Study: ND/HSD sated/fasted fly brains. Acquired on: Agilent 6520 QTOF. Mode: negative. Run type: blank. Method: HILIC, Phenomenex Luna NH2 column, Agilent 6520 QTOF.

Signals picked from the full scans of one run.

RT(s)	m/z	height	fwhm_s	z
1649	413.875	2.4e3	21	-
1650	475.842	9.1e3	477	-
1650	255.233	5.5e3	21	-
1650	519.849	3.5e3	385	-
1650	553.818	1.6e3	278	-
1650	364.889	1.4e3	99	-
1651	476.840	7.4e3	477	-
1651	210.925	5.2e3	151	1
1652	395.868	8.0e3	459	-
1652	455.835	2.5e3	222	-
1652	235.182	1.5e3	102	-
1652	314.899	1.4e3	11	-
1653	414.874	8.6e3	445	-
1653	412.824	6.3e3	450	-
1653	257.923	2.5e3	12	-
1653	314.904	1.5e3	27	-
1654	283.264	3.0e3	17	-
1656	458.830	3.1e3	319	-
1658	354.856	1.7e3	69	-
1662	533.812	2.4e3	455	-
1662	285.046	1.6e3	24	-
1663	287.909	1.3e3	7	-
1667	477.840	2.2e3	222	-
1667	253.023	1.3e3	6	-
1668	208.934	8.0e3	189	1
1669	288.910	3.4e3	175	1
1670	536.807	3.4e3	471	-
1673	691.975	1.3e3	61	-
1675	208.070	1.8e3	42	-
1677	314.901	1.4e3	27	-
1678	612.786	1.5e3	59	-
1679	330.913	1.5e3	26	-
1681	291.086	1.4e3	71	-
1683	194.934	1.7e3	16	-
1684	413.857	1.9e3	19	-
1685	499.845	1.4e3	12	-
1687	352.858	4.3e3	102	-
1689	413.824	1.8e3	26	-
1692	413.876	1.9e3	10	-
1698	435.083	1.8e3	38	1
1699	150.937	1.7e3	63	-
1703	314.904	1.5e3	63	-
1705	691.973	1.3e3	30	-
1706	119.036	1.3e4	278	1
1706	270.881	2.2e3	116	-
1707	356.995	1.4e3	91	-
1707	253.020	1.3e3	80	-
1718	283.265	1.5e3	16	-
1719	116.964	1.3e3	6	-
1720	194.938	2.0e3	12	-
1721	143.107	1.4e3	129	-
1724	208.070	1.8e3	70	-
1724	413.874	1.7e3	6	-
1725	956.974	1.7e3	92	-
1736	116.962	1.6e3	92	-
1739	194.937	1.7e3	25	-
1740	283.265	1.5e3	16	-
1745	356.994	1.6e3	89	-
1748	413.874	1.6e3	20	-
1756	214.914	1.7e3	62	-
1767	192.903	1.7e3	166	-
1767	194.936	1.5e3	10	-
1769	157.123	2.4e3	201	-
1770	208.071	2.2e3	89	-
1770	330.915	1.3e3	124	-
1774	255.233	2.3e3	71	-
1774	171.139	1.3e3	241	-
1776	430.835	1.5e3	83	-
1787	210.924	3.1e3	93	-
1793	285.099	1.8e3	142	-
1793	253.020	1.3e3	36	-
1811	370.868	2.0e3	148	-
1822	285.098	1.8e3	44	-
1824	193.054	1.5e3	142	-
1829	208.069	1.8e3	10	-
1834	248.975	2.1e3	8	-
1834	283.264	1.6e3	118	-
1842	285.100	1.6e3	7	-
1842	194.939	1.4e3	15	-
1848	285.048	2.0e3	373	-
1852	380.905	1.5e3	70	-
1857	257.922	1.6e3	8	-
1858	143.107	1.5e3	77	-
1860	157.123	2.3e3	260	-
1860	194.937	1.6e3	15	-
1863	435.084	2.0e3	51	-
1864	248.973	3.0e3	70	-
1867	194.935	1.3e3	6	-
1876	356.994	1.6e3	286	-
1879	288.910	1.7e3	13	-
1894	457.830	1.4e3	73	-
1896	233.923	1.6e3	13	-
1901	233.926	1.5e3	11	-
1915	1015.984	1.8e3	206	-
1915	288.910	1.7e3	53	-
1931	247.044	1.4e3	15	-
1932	176.045	2.9e3	469	-
1932	156.946	2.0e3	78	-
1933	283.264	1.6e3	140	-
1934	257.925	1.5e3	45	-
1934	193.054	1.4e3	81	-
1938	270.881	1.6e3	55	-
1941	517.851	1.3e3	80	-
1942	210.924	3.1e3	75	-
1942	983.995	1.6e3	211	-
1942	186.973	1.3e3	100	-
1943	966.997	2.4e4	281	1
1943	966.000	2.3e4	241	-
1943	1001.919	1.2e4	417	-
1943	999.921	1.1e4	316	-
1943	1040.038	1.1e4	316	1
1943	957.969	4.7e3	256	-
1943	880.022	2.3e3	370	-
1944	207.069	1.2e4	475	-
1945	248.973	3.0e3	37	-
1945	177.041	1.3e3	103	-
1946	955.972	1.4e4	281	1
1946	982.994	8.2e3	292	-
1946	705.991	3.8e3	432	-
1946	233.924	1.7e3	69	-
1947	1033.988	5.9e3	292	1
1947	691.975	1.7e3	48	-
1947	120.038	1.4e3	12	-
1947	171.138	1.4e3	49	-
1950	208.069	1.9e3	7	-
1955	156.948	1.6e3	15	-
1957	435.084	1.4e3	13	-
1959	293.891	1.5e3	56	-
1961	500.844	1.5e3	8	-
1964	412.824	1.9e3	100	-
1975	285.045	1.4e3	16	-
1986	233.924	1.7e3	111	-
1990	210.925	2.6e3	37	-
1997	175.043	2.1e4	484	-
1997	270.881	1.8e3	38	-
1997	156.946	1.7e3	49	-
1998	192.903	1.4e3	114	-
2013	248.975	2.6e3	12	-
2013	234.922	1.4e3	73	-
2020	234.923	1.3e3	41	-
2023	435.083	1.4e3	13	-
2030	208.070	2.1e3	261	-
2032	255.233	2.8e3	313	-
2032	156.946	1.8e3	71	-
2032	370.867	1.3e3	63	-
2033	248.973	3.6e3	61	-
2033	283.264	1.5e3	66	1
2035	352.857	1.5e3	71	-
2036	193.053	1.5e3	113	-
2039	288.909	1.8e3	148	-
2040	414.873	2.3e3	60	-
2046	210.925	3.1e3	88	-
2047	997.014	1.9e3	241	-
2062	1000.924	2.4e3	35	-
2070	435.081	1.6e3	13	1
2073	440.873	1.5e3	27	-
2074	186.973	1.4e3	33	-
2074	247.047	1.4e3	26	-
2076	412.823	1.5e3	36	-
2088	248.973	3.2e3	60	-
2088	194.941	1.4e3	26	-
2088	352.857	1.4e3	24	-
2089	996.011	6.9e3	293	-
2089	156.949	1.5e3	12	-
2089	177.041	1.3e3	54	-
2090	285.099	2.2e3	250	-
2093	397.863	2.2e3	19	-
2094	312.909	1.6e3	34	1
2096	210.927	2.5e3	9	-
2096	247.050	1.4e3	7	-
2098	397.870	2.3e3	6	-
2098	176.051	2.0e3	5	-
2099	154.953	1.3e4	4	-
2099	285.106	1.9e3	5	-
2099	398.871	1.6e3	7	-
2099	534.815	1.6e3	9	-
2100	258.926	3.3e3	11	-
2100	208.076	1.9e3	13	-
2100	414.880	1.8e3	7	-
2100	285.053	1.5e3	11	-
2100	288.916	1.5e3	10	-
2100	233.930	1.4e3	9	-
2101	335.908	2.7e3	9	-
2101	395.874	1.8e3	10	-
2101	174.962	1.7e3	9	-
2102	286.916	3.1e3	14	-
2102	338.904	2.0e3	9	-
2102	440.877	1.6e3	16	-
2102	155.952	1.6e3	10	-
2102	412.830	1.5e3	8	-
2103	270.890	1.5e3	7	-
2111	156.947	1.3e3	22	-
2112	248.974	2.8e3	7	-
2112	210.924	2.2e3	6	-
2112	208.070	1.9e3	40	-
2113	285.099	2.1e3	34	-
2114	312.905	1.4e3	8	-
2115	414.874	1.7e3	23	1
2116	398.862	1.6e3	66	-
2117	132.936	1.5e3	21	-
